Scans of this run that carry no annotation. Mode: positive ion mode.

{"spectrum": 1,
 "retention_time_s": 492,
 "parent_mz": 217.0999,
 "peaks": [[120.080,13],[217.103,100]]}

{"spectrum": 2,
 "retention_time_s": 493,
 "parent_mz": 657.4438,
 "peaks": [[137.095,62],[173.129,57],[177.111,40],[254.788,70],[255.227,81],[257.881,44],[261.197,45],[325.289,45],[327.241,39],[347.297,42],[352.901,100],[381.825,50],[383.129,54],[391.368,68],[417.152,71],[485.348,30],[486.317,29],[503.319,44],[517.377,31],[529.666,64],[540.726,36],[579.377,60],[589.894,32],[592.639,51],[623.481,32],[640.554,38],[654.468,55],[655.455,44]]}

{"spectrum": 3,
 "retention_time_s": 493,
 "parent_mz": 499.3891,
 "peaks": [[111.116,9],[177.010,11],[184.888,6],[197.070,7],[218.904,7],[237.048,8],[240.845,4],[278.138,4],[280.809,6],[300.826,7],[305.177,9],[325.803,8],[394.823,6],[406.748,5],[423.796,9],[439.343,5],[453.349,5],[461.270,6],[496.398,5],[499.396,100]]}

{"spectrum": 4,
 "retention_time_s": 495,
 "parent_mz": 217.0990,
 "peaks": [[176.099,11],[177.949,3],[177.982,3],[217.102,100]]}

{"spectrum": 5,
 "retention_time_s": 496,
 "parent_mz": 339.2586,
 "peaks": [[97.096,15],[240.100,19],[296.330,14],[339.258,100]]}

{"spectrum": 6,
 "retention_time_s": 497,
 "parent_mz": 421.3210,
 "peaks": [[80.946,42],[96.089,100],[132.987,49],[166.071,48],[171.138,48],[182.891,66],[213.167,51],[219.207,44],[346.804,29],[349.235,63],[365.322,68],[419.350,35]]}

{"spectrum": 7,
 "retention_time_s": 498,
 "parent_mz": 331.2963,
 "peaks": [[95.093,21],[121.065,21],[202.096,20],[251.269,12],[297.302,4],[329.139,3],[331.300,100]]}

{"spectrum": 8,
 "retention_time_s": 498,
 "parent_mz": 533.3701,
 "peaks": [[252.880,8],[298.673,9],[327.045,9],[339.305,9],[411.730,6],[421.260,8],[531.380,7],[533.375,100]]}

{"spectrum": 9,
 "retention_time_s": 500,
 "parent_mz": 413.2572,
 "peaks": [[189.019,11],[200.870,4],[214.254,8],[277.140,6],[301.138,21],[302.147,11],[347.090,5],[353.812,4],[357.768,4],[398.350,4],[404.045,5],[407.941,3],[410.473,24],[411.180,6],[411.216,5],[411.296,4],[411.340,100],[411.470,27]]}

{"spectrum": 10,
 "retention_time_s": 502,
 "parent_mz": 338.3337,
 "peaks": [[81.070,3],[95.083,3],[97.098,3],[100.076,10],[107.084,3],[109.098,3],[111.115,8],[121.098,6],[123.120,3],[139.118,3],[139.137,4],[142.153,3],[150.129,2],[153.125,6],[188.064,2],[198.186,4],[200.218,2],[212.205,4],[219.216,2],[234.227,2],[247.244,4],[252.235,3],[254.246,3],[255.242,3],[258.867,3],[303.302,14],[321.311,16],[338.338,100]]}

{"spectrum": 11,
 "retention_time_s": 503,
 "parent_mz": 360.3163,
 "peaks": [[86.095,13],[133.974,7],[184.885,7],[190.912,9],[221.771,5],[222.110,6],[226.953,9],[248.087,4],[298.920,7],[313.828,5],[360.320,100]]}

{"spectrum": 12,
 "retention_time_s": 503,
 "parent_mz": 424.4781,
 "peaks": [[95.082,12],[109.099,7],[189.160,12],[241.272,17],[242.278,30],[337.104,11],[366.194,8],[395.229,12],[409.225,7],[424.483,100]]}

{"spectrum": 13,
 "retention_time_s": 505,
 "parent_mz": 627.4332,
 "peaks": [[158.956,6],[172.991,5],[192.770,8],[205.051,1],[279.105,5],[291.152,3],[304.976,3],[326.041,6],[341.270,6],[371.102,4],[427.268,6],[476.955,6],[490.888,4],[499.276,3],[525.278,4],[576.968,3],[577.818,2],[578.372,4],[580.923,4],[589.455,4],[624.506,8],[624.889,9],[627.442,100]]}

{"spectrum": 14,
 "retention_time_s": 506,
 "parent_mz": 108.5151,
 "peaks": [[98.013,63],[108.515,100]]}

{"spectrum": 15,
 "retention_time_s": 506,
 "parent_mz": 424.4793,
 "peaks": [[122.079,17],[162.051,13],[162.918,9],[214.252,11],[240.918,13],[242.286,22],[331.909,17],[340.144,4],[340.838,16],[341.793,3],[342.771,13],[353.263,3],[360.782,13],[377.214,10],[378.875,20],[382.778,14],[421.436,9],[424.485,100]]}

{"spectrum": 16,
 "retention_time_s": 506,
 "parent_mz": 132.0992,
 "peaks": [[89.029,4],[111.021,23],[114.057,32],[115.963,20],[117.959,50],[132.100,100]]}

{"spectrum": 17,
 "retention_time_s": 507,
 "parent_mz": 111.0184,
 "peaks": [[88.025,78],[92.002,100],[98.005,75]]}

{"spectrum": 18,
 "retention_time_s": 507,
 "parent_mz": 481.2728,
 "peaks": [[117.090,69],[184.887,100],[269.181,20],[270.257,21],[287.179,59],[293.126,80],[311.126,47],[353.804,47],[437.762,50],[440.900,23],[479.368,97]]}

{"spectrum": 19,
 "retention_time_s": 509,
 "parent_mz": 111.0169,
 "peaks": [[74.940,58],[88.021,82],[94.101,22],[98.961,41],[100.008,100],[109.023,25]]}

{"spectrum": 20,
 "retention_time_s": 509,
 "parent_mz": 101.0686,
 "peaks": [[99.531,12],[101.071,100]]}

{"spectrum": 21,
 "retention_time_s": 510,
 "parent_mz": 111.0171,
 "peaks": [[89.029,100],[99.986,45]]}

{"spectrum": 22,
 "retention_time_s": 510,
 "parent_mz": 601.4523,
 "peaks": [[127.111,29],[171.156,34],[199.161,31],[215.083,25],[286.831,20],[309.280,35],[327.130,19],[428.686,12],[454.364,26],[507.871,12],[520.297,15],[564.414,25],[581.490,25],[583.430,13],[586.653,9],[599.411,45],[599.482,44],[599.887,100]]}

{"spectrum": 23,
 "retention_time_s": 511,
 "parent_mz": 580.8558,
 "peaks": [[101.094,75],[135.972,54],[143.101,50],[159.136,55],[161.122,54],[162.910,77],[171.136,100],[184.884,50],[200.172,62],[211.095,55],[227.196,50],[249.252,35],[259.104,50],[283.170,68],[298.273,69],[302.822,43],[330.238,53],[380.812,41],[382.373,37],[388.776,61],[415.261,56],[490.676,38],[499.376,43],[518.626,38],[532.649,42],[560.496,36],[571.415,43],[578.667,45]]}

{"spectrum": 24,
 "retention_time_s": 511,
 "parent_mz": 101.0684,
 "peaks": [[101.069,100]]}

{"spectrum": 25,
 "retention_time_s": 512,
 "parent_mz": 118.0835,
 "peaks": [[103.030,11],[118.085,100]]}

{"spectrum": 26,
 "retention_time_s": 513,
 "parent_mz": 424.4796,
 "peaks": [[90.974,8],[200.863,7],[256.299,6],[284.810,7],[328.880,3],[353.807,6],[358.850,4],[359.210,3],[407.367,9],[421.764,6],[424.485,100]]}

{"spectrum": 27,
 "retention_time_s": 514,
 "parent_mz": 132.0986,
 "peaks": [[86.097,100],[99.511,42],[109.515,35],[115.960,20],[132.102,91]]}

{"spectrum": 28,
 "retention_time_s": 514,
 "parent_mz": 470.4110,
 "peaks": [[88.072,4],[95.081,3],[175.118,5],[205.006,3],[226.210,4],[227.197,8],[242.207,7],[270.242,100],[270.279,7],[271.242,18],[272.248,5],[283.166,4],[288.255,12],[289.261,7],[298.269,4],[299.281,5],[316.288,3],[355.321,4],[422.800,4],[430.305,4],[452.409,7],[468.380,3]]}

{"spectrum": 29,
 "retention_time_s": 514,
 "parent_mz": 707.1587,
 "peaks": [[115.112,4],[134.084,3],[140.066,3],[157.124,4],[167.142,4],[175.133,3],[207.030,3],[221.137,3],[224.065,3],[255.225,3],[267.157,4],[268.815,4],[283.041,4],[292.222,3],[353.235,3],[355.069,4],[358.076,3],[360.022,3],[361.020,6],[371.097,4],[448.129,4],[551.298,3],[634.893,3],[686.976,3],[699.621,2],[704.478,3],[704.522,3],[707.166,100]]}

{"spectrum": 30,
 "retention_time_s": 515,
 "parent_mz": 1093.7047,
 "peaks": [[172.141,8],[270.240,9],[327.304,9],[344.760,5],[428.272,7],[492.686,8],[538.367,7],[639.034,10],[654.623,7],[672.361,5],[808.697,4],[841.712,5],[882.608,9],[897.570,5],[898.641,10],[902.252,6],[905.558,8],[918.420,4],[988.813,4],[1004.601,6],[1008.719,9],[1030.577,5],[1034.948,10],[1073.745,5],[1090.803,5],[1091.756,5],[1091.860,6],[1093.721,100]]}

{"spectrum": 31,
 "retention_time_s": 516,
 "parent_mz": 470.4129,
 "peaks": [[176.112,18],[214.187,18],[226.216,13],[227.209,25],[228.201,15],[242.218,27],[243.169,12],[243.218,32],[260.221,8],[263.157,13],[270.237,100],[271.245,48],[276.193,22],[284.806,12],[288.255,36],[298.278,38],[299.277,21],[317.287,17],[326.300,40],[340.842,12],[412.346,10],[432.410,16],[454.384,26],[470.407,19]]}

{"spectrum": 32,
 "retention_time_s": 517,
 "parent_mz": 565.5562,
 "peaks": [[117.095,12],[141.091,8],[147.099,9],[269.241,8],[281.296,28],[282.276,68],[283.285,34],[289.085,8],[299.301,28],[300.306,18],[301.315,6],[308.795,3],[309.326,14],[310.309,100],[311.180,3],[311.308,20],[312.074,7],[326.390,4],[327.344,16],[341.336,7],[415.021,7],[422.744,4],[469.219,7],[529.458,7],[563.393,7]]}

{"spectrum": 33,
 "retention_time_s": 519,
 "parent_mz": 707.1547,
 "peaks": [[81.030,14],[173.190,14],[226.065,16],[233.187,26],[246.103,9],[283.174,13],[285.819,14],[309.278,43],[311.283,9],[354.186,15],[387.800,12],[418.985,10],[432.832,12],[445.226,18],[448.142,16],[463.240,17],[514.892,20],[536.935,13],[541.120,17],[566.485,15],[637.434,9],[662.803,17],[678.519,12],[703.495,11],[704.497,13],[705.482,22],[705.634,11],[707.164,100]]}

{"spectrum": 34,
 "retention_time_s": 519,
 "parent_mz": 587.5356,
 "peaks": [[80.950,57],[157.089,50],[190.878,53],[199.164,35],[251.026,43],[272.834,18],[381.296,57],[422.962,33],[437.236,31],[453.161,15],[481.362,42],[495.882,59],[518.415,20],[548.962,31],[584.920,24],[585.448,100]]}

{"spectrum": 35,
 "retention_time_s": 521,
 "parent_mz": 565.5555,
 "peaks": [[107.967,7],[156.143,4],[171.136,6],[184.887,4],[191.113,5],[259.118,4],[281.293,26],[282.279,100],[283.281,24],[299.305,18],[300.306,4],[309.325,16],[310.310,96],[311.307,9],[313.359,3],[327.334,6],[342.786,3],[351.959,3],[400.031,3],[495.039,6],[496.983,3],[502.774,3],[504.851,4],[518.735,3],[520.707,7],[529.442,3]]}

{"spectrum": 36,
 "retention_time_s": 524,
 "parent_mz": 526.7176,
 "peaks": [[133.089,18],[162.902,17],[184.884,17],[190.903,100],[191.905,14],[208.909,26],[239.048,25],[283.261,22],[313.310,3],[356.100,15],[435.725,19],[444.720,22],[453.304,4],[463.736,13],[505.880,27]]}

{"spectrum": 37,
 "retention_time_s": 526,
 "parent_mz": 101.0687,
 "peaks": [[92.003,22],[101.072,100]]}

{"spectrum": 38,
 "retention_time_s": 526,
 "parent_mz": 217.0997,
 "peaks": [[80.948,68],[194.098,100],[200.110,70]]}

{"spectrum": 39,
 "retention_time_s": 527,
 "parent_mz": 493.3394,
 "peaks": [[154.088,54],[158.963,23],[184.887,39],[188.958,28],[206.103,30],[229.017,36],[251.231,14],[299.235,36],[325.033,36],[354.980,30],[396.813,53],[445.020,29],[479.359,36],[490.409,24],[491.110,22],[493.344,100]]}

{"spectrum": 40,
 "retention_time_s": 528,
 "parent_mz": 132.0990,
 "peaks": [[86.096,76],[101.115,19],[109.016,13],[111.019,34],[113.974,9],[132.098,100]]}

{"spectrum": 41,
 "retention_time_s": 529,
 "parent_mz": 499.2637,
 "peaks": [[90.976,10],[133.085,3],[162.907,9],[167.065,6],[208.906,6],[224.968,3],[240.919,5],[283.043,5],[284.816,20],[285.833,7],[302.835,5],[314.373,2],[345.966,2],[450.875,6],[455.363,6],[464.692,6],[496.371,10],[497.382,10],[499.271,100]]}

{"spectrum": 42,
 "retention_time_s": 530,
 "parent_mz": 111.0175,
 "peaks": [[89.002,92],[90.947,83],[100.012,96],[100.954,26],[109.022,100]]}

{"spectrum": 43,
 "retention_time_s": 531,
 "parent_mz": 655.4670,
 "peaks": [[157.119,9],[169.087,7],[173.155,8],[204.154,12],[268.068,7],[299.198,8],[350.801,5],[361.169,6],[419.248,2],[461.212,2],[483.675,3],[517.834,3],[583.647,7],[587.559,5],[591.895,11],[597.725,5],[601.463,1],[631.440,4],[652.080,2],[653.113,10],[653.546,9],[653.773,9],[655.475,100]]}

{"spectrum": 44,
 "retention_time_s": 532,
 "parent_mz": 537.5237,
 "peaks": [[217.107,3],[281.293,29],[282.277,100],[283.279,17],[299.308,23],[300.302,3],[327.215,4],[535.342,3]]}

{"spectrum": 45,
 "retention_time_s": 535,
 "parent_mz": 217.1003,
 "peaks": [[175.105,8],[176.093,9],[217.103,100]]}

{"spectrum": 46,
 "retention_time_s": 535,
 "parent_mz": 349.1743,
 "peaks": [[146.106,16],[190.902,47],[269.855,100],[277.141,98],[282.835,61],[303.818,45],[331.370,49],[347.178,23]]}

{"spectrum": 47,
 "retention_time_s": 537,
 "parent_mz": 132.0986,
 "peaks": [[86.096,67],[107.016,7],[111.021,34],[115.965,17],[118.971,27],[132.101,100]]}

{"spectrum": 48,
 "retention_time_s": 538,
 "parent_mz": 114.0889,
 "peaks": [[86.064,31],[114.092,100]]}

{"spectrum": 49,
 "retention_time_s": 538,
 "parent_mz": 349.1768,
 "peaks": [[151.102,19],[162.911,15],[346.788,4],[349.182,100]]}

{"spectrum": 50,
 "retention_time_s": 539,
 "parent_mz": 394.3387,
 "peaks": [[185.891,31],[191.127,69],[221.117,39],[225.077,34],[226.948,76],[250.161,25],[253.901,31],[322.252,100],[323.252,39],[379.237,37],[391.066,16]]}

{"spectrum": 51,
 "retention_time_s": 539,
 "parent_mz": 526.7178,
 "peaks": [[123.052,23],[187.148,23],[190.897,23],[191.900,100],[199.165,23],[208.927,41],[302.821,21],[305.825,34],[342.790,23],[356.987,29],[388.144,16],[394.021,34],[408.227,26],[446.707,13],[480.987,16],[507.477,26]]}

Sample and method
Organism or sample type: Homo sapiens
Acquired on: maXis
Study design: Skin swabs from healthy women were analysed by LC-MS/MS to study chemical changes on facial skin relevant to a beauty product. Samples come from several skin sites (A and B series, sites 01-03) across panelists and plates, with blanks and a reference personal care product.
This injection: clinical group: healthy; extract: ethanol-water 1:1; material: facial skin swab; method: C18 reverse phase, ESI positive, maXis
Project: Shiseido skin samples
Keywords: skin, beauty products
